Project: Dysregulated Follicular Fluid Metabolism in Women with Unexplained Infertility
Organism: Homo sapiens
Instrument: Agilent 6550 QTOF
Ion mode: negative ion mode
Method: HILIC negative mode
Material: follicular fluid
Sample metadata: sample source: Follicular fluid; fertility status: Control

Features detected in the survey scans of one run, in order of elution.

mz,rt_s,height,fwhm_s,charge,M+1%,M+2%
671.2599,61,3.5e5,13,1,31,33
656.4935,61,1.8e3,21,-,-,-
643.2356,64,7.1e5,13,1,37,38
410.2165,64,4.7e5,15,1,22,32
374.2396,64,2.5e5,15,-,-,-
420.2441,64,5.4e4,13,-,-,-
607.2580,64,1.7e4,13,-,-,-
747.5180,64,6.6e3,18,-,-,-
108.8988,64,4.6e3,23,-,-,-
421.1466,69,1.7e4,13,-,-,-
112.9824,69,9.7e3,18,-,-,-
121.0264,69,6.0e3,18,-,-,-
792.5234,74,2.6e5,12,1,42,-
794.5321,74,1.9e5,12,1,37,24
820.5506,74,1.5e5,12,1,39,35
816.5227,74,1.4e5,12,1,44,-
818.5329,74,1.4e5,12,1,39,-
844.5520,74,8.0e4,12,1,44,59
281.2437,74,6.1e4,12,-,-,-
804.5623,74,3.5e4,12,-,-,-
842.5328,74,2.5e4,12,1,45,-
742.5299,74,2.5e4,12,1,43,-
840.5212,74,1.9e4,12,1,49,-
827.5527,74,1.8e4,12,-,-,-
829.5650,74,1.4e4,12,-,-,-
766.5314,74,1.3e4,49,-,-,-
850.4802,74,1.2e4,17,1,46,103
283.2583,74,1.2e4,17,-,-,-
768.5324,74,1.2e4,12,1,45,-
744.5430,74,1.1e4,12,-,-,-
770.5535,74,9.9e3,12,-,-,-
855.5838,74,9.3e3,12,-,-,-
878.5015,74,8.5e3,12,1,50,60
876.4851,74,7.7e3,12,1,50,-
874.4786,74,6.5e3,12,1,45,-
870.5598,74,6.4e3,12,-,-,-
868.5509,74,6.3e3,12,-,-,-
411.3779,74,6.2e3,12,-,-,-
800.5257,74,6.2e3,12,-,-,-
850.5517,74,5.9e3,17,-,-,-
532.9172,74,4.5e3,17,-,-,-
698.9019,74,4.4e3,20,-,-,-
790.5204,74,4.0e3,21,-,-,-
904.5134,74,3.9e3,17,-,-,-
648.9044,74,3.2e3,20,-,-,-
366.9342,74,2.6e3,16,-,-,-
903.5094,74,2.1e3,26,-,-,-
473.2764,77,1.1e5,17,1,26,-
253.0784,77,5.4e4,13,-,-,-
255.2280,77,2.1e4,17,-,-,-
376.2134,77,8.0e3,17,-,-,-
481.1557,77,2.5e3,26,-,-,-
337.1992,81,5.9e3,26,-,-,-
381.2253,81,3.7e3,31,-,-,-
297.2375,81,3.3e3,14,-,-,-
137.0308,81,2.7e3,41,-,-,-
309.1686,86,1.6e4,23,1,13,-
487.2984,86,1.4e4,37,1,24,-
845.6181,86,9.4e3,42,-,-,-
353.1948,86,9.0e3,23,-,-,-
397.2196,86,4.2e3,30,-,-,-
791.5574,86,2.1e3,37,-,-,-
265.1432,91,8.6e4,27,1,11,-
847.6321,91,1.8e4,46,1,53,-
821.6141,91,7.8e3,42,1,42,-
465.2961,91,6.4e3,35,-,-,-
765.5534,91,6.2e3,46,-,-,-
819.6020,91,6.0e3,46,-,-,-
763.5381,91,3.7e3,46,-,-,-
229.0488,91,3.1e3,18,-,-,-
750.5315,91,2.9e3,55,1,63,-
835.6286,91,2.7e3,51,-,-,-
797.6409,91,2.3e3,37,-,-,-
833.6149,91,2.2e3,46,-,-,-
764.5283,91,2.1e3,33,-,-,-
722.5036,91,1.8e3,33,-,-,-
723.5084,91,1.8e3,32,-,-,-
737.5267,95,2.8e4,42,1,39,42
687.5346,95,5.3e3,42,1,52,-
793.5848,95,3.8e3,37,-,-,-
747.5488,95,2.5e3,59,-,-,-
437.3530,95,2.3e3,55,-,-,-
905.5814,95,2.3e3,51,1,69,80
397.1537,100,3.3e3,49,-,-,-
249.0329,104,1.7e4,28,-,-,-
735.5116,104,4.3e3,51,1,55,-
823.6175,104,2.8e3,47,-,-,-
797.4863,104,2.6e3,38,1,43,-
525.4435,104,2.0e3,41,-,-,-
557.4498,109,6.4e4,24,1,36,-
325.1789,109,5.6e4,32,1,18,6
311.1634,109,4.1e4,46,1,19,-
559.4643,109,3.9e4,24,1,32,-
495.3980,109,3.1e4,19,1,32,9
561.4788,109,1.1e4,24,1,36,-
187.0030,109,9.5e3,19,-,-,-
849.6384,109,8.4e3,51,1,42,23
411.3413,109,6.2e3,28,-,-,-
533.4480,109,4.3e3,33,-,-,-
395.1828,109,4.0e3,29,-,-,-
537.4801,109,2.6e3,47,-,-,-
535.4626,109,2.3e3,28,-,-,-
563.4933,109,2.3e3,70,-,-,-
595.4863,114,1.5e5,19,1,35,7
593.4705,114,8.8e4,19,1,35,-
367.1526,114,6.8e4,19,1,20,-
575.4596,114,3.9e4,24,1,35,-
573.4445,114,2.6e4,24,1,38,-
577.4748,114,2.5e4,33,1,35,-
549.4443,114,2.2e4,19,1,35,-
449.3559,114,1.8e4,28,1,28,-
503.4024,114,1.6e4,24,1,35,-
447.3399,114,1.5e4,128,1,32,-
493.3819,114,1.4e4,24,1,33,-
501.3870,114,1.4e4,24,1,35,-
551.4594,114,1.4e4,50,1,34,15
473.3556,114,1.2e4,24,1,27,-
475.3710,114,9.2e3,24,1,28,-
529.4176,114,8.5e3,24,1,34,-
579.4878,114,7.9e3,34,1,37,-
531.4330,114,7.5e3,24,1,36,-
451.3677,114,6.3e3,38,1,30,-
477.3862,114,6.2e3,24,-,-,-
505.4166,114,6.1e3,28,-,-,-
547.4275,114,5.8e3,101,1,41,-
555.4330,114,5.3e3,28,-,-,-
523.4267,114,4.8e3,150,1,32,-
423.3398,114,4.4e3,84,1,34,-
589.4377,114,4.2e3,24,1,44,-
469.3796,114,3.8e3,24,-,-,-
435.3396,114,3.3e3,24,-,-,-
499.3677,114,2.5e3,28,-,-,-
479.3668,114,2.0e3,52,-,-,-
539.4238,119,3.6e4,26,1,33,-
521.4129,119,2.6e4,19,1,37,-
669.4485,119,1.5e4,24,1,41,-
517.3818,119,1.5e4,19,1,32,-
369.1655,119,1.5e4,19,-,-,-
591.4540,119,1.5e4,24,1,36,-
425.3567,119,1.4e4,28,1,30,-
519.3968,119,1.3e4,139,-,-,-
655.4340,119,1.0e4,14,-,-,-
567.4535,119,6.6e3,123,1,44,-
421.1480,119,5.9e3,48,-,-,-
571.4297,119,4.8e3,24,-,-,-
600.3789,119,4.5e3,31,-,-,-
421.3246,119,4.2e3,128,-,-,-
981.0166,119,2.5e3,31,-,-,-
433.3230,119,2.2e3,114,-,-,-
969.0173,119,2.2e3,29,-,-,-
913.0209,119,2.1e3,93,-,-,-
907.0156,119,2.1e3,58,-,-,-
881.0160,119,2.1e3,66,-,-,-
939.0165,119,2.0e3,48,-,-,-
883.0129,119,2.0e3,39,-,-,-
871.0208,119,2.0e3,106,-,-,-
955.0204,119,2.0e3,34,-,-,-
419.3089,119,1.9e3,145,-,-,-
877.0121,119,1.8e3,39,-,-,-
993.0227,123,2.4e3,29,-,-,-
979.0249,123,2.2e3,31,-,-,-
915.0185,123,2.1e3,19,-,-,-
845.0124,123,2.1e3,35,-,-,-
985.0235,123,2.1e3,42,-,-,-
909.0201,123,2.1e3,74,-,-,-
933.0241,123,2.1e3,92,-,-,-
973.0297,123,2.0e3,79,-,-,-
945.0199,123,2.0e3,47,-,-,-
995.0287,123,2.0e3,70,-,-,-
949.0225,123,1.9e3,110,-,-,-
927.0212,123,1.9e3,98,-,-,-
901.0152,123,1.9e3,58,-,-,-
919.0174,123,1.8e3,89,-,-,-
899.0171,123,1.8e3,42,-,-,-
859.0106,123,1.8e3,31,-,-,-
895.0159,123,1.8e3,118,-,-,-
215.0166,123,1.8e3,70,-,-,-
337.1986,128,1.9e3,137,-,-,-
826.5472,134,5.4e3,37,-,-,-
847.5627,134,5.2e3,28,1,55,-
792.5217,140,5.6e4,28,1,40,68
265.1427,140,2.2e4,138,-,-,-
802.5468,140,9.4e3,33,1,51,-
187.0029,140,8.5e3,28,-,-,-
804.5586,140,4.8e3,33,1,43,-
465.2984,140,2.2e3,35,-,-,-
473.2753,145,4.8e3,41,1,36,-
397.2054,145,2.2e3,29,-,-,-
508.3325,151,4.7e3,62,1,42,-
528.2977,151,2.3e3,77,1,48,-
558.3223,156,9.4e3,62,1,27,34
788.9323,156,9.3e3,24,-,-,-
556.3026,156,7.2e3,61,1,31,-
578.2930,156,4.6e3,66,1,28,48
506.3174,156,3.4e3,61,1,34,-
554.2930,163,8.4e3,65,1,35,-
504.3013,163,5.9e3,65,1,31,-
530.2938,169,3.3e4,66,1,24,33
480.3017,169,2.3e4,66,1,26,-
540.3223,169,5.7e3,66,1,31,-
395.1823,169,2.8e3,32,1,33,-
569.4666,169,2.6e3,81,-,-,-
588.2513,173,3.2e3,74,1,33,69
565.4376,173,3.1e3,149,-,-,-
367.1520,179,5.4e4,32,1,19,-
465.3502,179,9.5e3,146,1,31,-
112.9823,184,1.9e4,66,-,-,-
339.1937,184,1.1e4,111,1,24,-
325.1782,190,2.2e4,42,1,21,7
126.9014,190,1.2e4,32,-,-,-
738.9355,190,7.0e3,32,-,-,-
545.4121,190,4.3e3,113,1,38,-
431.3093,190,3.4e3,42,1,30,-
311.1629,195,1.5e4,59,1,20,7
369.1657,195,1.5e4,37,1,23,7
489.3499,195,5.0e3,100,1,38,-
279.0329,195,2.0e3,27,-,-,-
383.1395,195,1.9e3,57,-,-,-
467.3660,200,1.7e4,97,1,30,-
297.1470,200,5.0e3,39,1,19,-
445.3250,205,3.9e4,39,1,30,-
463.3352,205,6.7e3,116,1,32,-
365.2585,205,4.0e3,35,-,-,-
437.3198,205,3.4e3,126,1,29,-
535.3910,205,3.2e3,123,-,-,-
170.8288,205,2.2e3,118,-,-,-
443.3077,205,1.9e3,59,-,-,-
520.4003,210,4.3e3,133,-,-,-
533.3759,210,2.0e3,152,1,39,-
245.0434,215,1.8e3,28,-,-,-
165.0155,218,2.7e4,37,-,-,-
121.0261,218,2.3e4,38,1,10,-
391.2785,218,7.2e3,37,1,27,-
573.2667,218,1.8e3,133,-,-,-
397.1981,223,7.1e3,32,1,27,17
573.4852,223,2.2e3,75,-,-,-
485.2154,225,4.5e3,98,-,-,-
123.8986,225,2.0e3,110,-,-,-
353.1385,226,3.0e3,142,-,-,-
166.0185,226,2.9e3,38,-,-,-
249.0322,227,1.3e4,18,-,-,-
529.2419,228,4.4e3,138,-,-,-
511.3908,228,2.5e3,58,-,-,-
509.3751,232,2.1e3,122,-,-,-
688.9398,236,7.2e3,20,1,19,-
110.9727,237,2.2e3,23,-,-,-
265.0899,239,2.1e3,157,-,-,-
248.9684,246,3.7e5,166,1,2,-
425.0853,248,3.9e3,61,1,25,-
537.4075,250,1.5e4,96,1,36,-
491.3660,251,9.2e3,116,1,35,-
230.0080,251,2.1e3,20,-,-,-
819.6014,254,2.9e3,18,1,56,-
383.1451,254,2.1e3,24,-,-,-
847.6329,256,1.1e4,18,1,51,54
845.6184,256,4.7e3,20,1,56,-
855.6466,256,2.1e3,18,1,55,-
483.3607,256,1.7e3,119,-,-,-
857.6624,259,4.7e3,19,1,44,-
821.6148,259,4.0e3,18,1,51,44
835.6296,259,1.8e3,27,-,-,-
638.9433,261,6.5e3,15,-,-,-
271.2229,261,3.3e3,16,-,-,-
765.5510,261,2.9e3,19,-,-,-
831.6462,261,2.4e3,20,1,46,-
530.9645,261,2.2e3,18,-,-,-
737.5264,263,1.3e4,17,1,44,42
747.5553,263,1.0e4,14,1,46,-
110.8962,263,3.9e3,22,-,-,-
687.5339,263,3.8e3,17,1,38,-
745.5379,263,2.2e3,20,-,-,-
859.6756,263,2.1e3,25,-,-,-
735.5115,263,2.1e3,16,-,-,-
108.8988,266,4.0e3,27,-,-,-
766.5330,266,3.7e3,17,-,-,-
775.5832,266,2.3e3,17,-,-,-
742.5279,270,2.1e3,14,-,-,-
568.3536,275,1.8e4,17,1,29,-
558.3229,275,1.4e4,15,1,26,30
508.3329,275,1.2e4,15,1,24,-
588.3220,275,1.1e4,19,1,37,-
506.3169,275,7.4e3,17,-,-,-
528.3008,275,7.0e3,23,-,-,-
578.2936,275,6.8e3,19,-,-,-
590.3365,275,5.3e3,15,-,-,-
588.9489,275,4.2e3,19,-,-,-
580.3010,275,3.8e3,19,-,-,-
953.0319,275,2.0e3,105,-,-,-
128.9567,275,1.9e3,15,-,-,-
540.3238,281,1.4e5,16,1,24,5
480.3030,281,9.0e4,16,1,25,4
530.2950,281,6.9e4,16,1,25,31
564.3229,281,3.1e4,14,1,27,-
504.3016,281,1.9e4,14,1,27,-
554.2942,281,1.8e4,14,1,28,-
566.3376,281,1.4e4,17,1,28,-
556.3037,281,1.1e4,17,1,34,-
624.2834,281,3.7e3,14,-,-,-
255.2279,281,3.6e3,26,-,-,-
614.2542,281,2.9e3,17,-,-,-
604.2261,281,2.1e3,26,-,-,-
606.2232,281,2.0e3,21,-,-,-
969.0316,285,1.9e3,81,-,-,-
873.0259,287,2.0e3,45,-,-,-
901.0240,287,1.8e3,62,1,74,-
538.9518,289,3.9e3,14,-,-,-
957.0370,289,1.9e3,73,1,73,-
430.9690,289,1.9e3,14,-,-,-
833.0195,289,1.8e3,65,-,-,-
993.0382,289,1.8e3,59,1,81,-
899.0324,292,1.8e3,95,-,-,-
843.0310,292,1.7e3,78,-,-,-
688.9430,295,2.4e3,7,-,-,-
485.3774,295,2.0e3,10,-,-,-
883.0292,297,1.8e3,109,1,77,-
759.0212,299,2.3e3,96,-,-,-
483.3616,299,2.3e3,12,-,-,-
949.0370,299,2.0e3,88,-,-,-
881.0339,299,1.9e3,60,-,-,-
817.0289,299,1.9e3,79,-,-,-
749.0185,299,1.9e3,68,-,-,-
875.0275,299,1.8e3,105,-,-,-
975.0399,299,1.8e3,73,-,-,-
853.0264,299,1.8e3,104,-,-,-
638.9463,300,3.4e3,7,-,-,-
877.0353,300,1.9e3,41,1,70,98
821.0278,300,1.8e3,78,-,-,-
981.0354,300,1.8e3,122,1,72,-
833.0320,300,1.8e3,43,1,73,-
851.0222,300,1.8e3,84,-,-,-
995.0372,300,1.8e3,96,1,69,-
488.9564,302,4.6e3,11,-,-,-
380.9726,302,2.7e3,15,-,-,-
129.0526,302,2.1e3,11,-,-,-
955.0348,302,2.0e3,95,1,63,-
825.0249,302,1.9e3,106,-,-,-
897.0303,302,1.9e3,105,-,-,-
905.0317,302,1.9e3,97,1,81,89
841.0269,302,1.8e3,98,-,-,-
791.0244,302,1.8e3,96,-,-,-
859.0268,302,1.8e3,109,1,65,99
931.0331,302,1.8e3,105,1,79,-
937.0325,304,1.9e3,100,1,66,94
911.0305,304,1.9e3,106,-,-,-
999.0372,304,1.9e3,105,-,-,-
867.0281,304,1.8e3,93,-,-,-
785.0246,304,1.8e3,75,-,-,-
951.0326,304,1.8e3,82,1,79,-
755.0255,304,1.8e3,33,-,-,-
845.0262,304,1.8e3,116,1,80,103
588.9496,305,2.7e3,6,-,-,-
935.0330,305,2.1e3,104,-,-,-
865.0292,305,2.0e3,95,-,-,-
805.0272,305,1.9e3,81,1,68,98
869.0287,305,1.8e3,104,-,-,-
871.0348,307,1.9e3,39,-,-,-
795.0282,307,1.8e3,37,1,76,86
719.0247,307,1.8e3,34,-,-,-
873.0332,307,1.8e3,35,1,79,-
885.0370,307,1.7e3,35,1,73,-
777.0230,307,1.7e3,96,-,-,-
793.0284,309,1.9e3,68,-,-,-
901.0375,309,1.8e3,40,-,-,-
687.0146,309,1.8e3,77,-,-,-
763.0205,309,1.8e3,98,-,-,-
508.0470,310,2.1e3,41,-,-,-
855.0306,310,1.8e3,95,-,-,-
771.0178,310,1.7e3,91,-,-,-
727.0246,310,1.7e3,36,-,-,-
749.0276,315,1.9e3,23,-,-,-
959.0425,315,1.9e3,23,-,-,-
500.2714,316,5.9e3,9,-,-,-
775.0243,316,2.1e3,81,-,-,-
751.0210,316,1.9e3,106,-,-,-
765.0223,316,1.9e3,94,-,-,-
747.0210,316,1.8e3,91,-,-,-
476.2714,317,4.6e3,10,1,29,-
438.9614,317,3.7e3,10,-,-,-
478.2873,317,2.8e3,9,-,-,-
330.9761,317,2.3e3,12,-,-,-
917.0318,317,2.0e3,96,1,65,92
735.0269,317,1.9e3,21,1,59,-
452.2721,319,4.7e3,8,-,-,-
199.8011,321,2.5e4,43,-,-,-
205.0313,322,2.8e3,25,-,-,-
160.8387,324,1.7e4,48,-,-,-
201.7980,324,5.8e3,43,-,-,-
671.4571,324,2.9e3,20,1,56,-
685.4737,324,2.9e3,18,1,51,-
193.8116,324,2.9e3,41,-,-,-
351.0505,324,2.6e3,20,-,-,-
195.8072,327,4.4e4,43,-,-,-
425.0871,327,1.8e4,25,1,21,8
162.8357,327,1.5e4,48,-,-,-
885.5398,327,1.1e4,9,1,58,28
164.8326,327,5.4e3,43,-,-,-
645.4421,327,4.3e3,17,1,41,-
659.4576,327,4.1e3,17,1,45,-
424.0905,327,4.0e3,21,-,-,-
188.0525,327,2.9e3,28,-,-,-
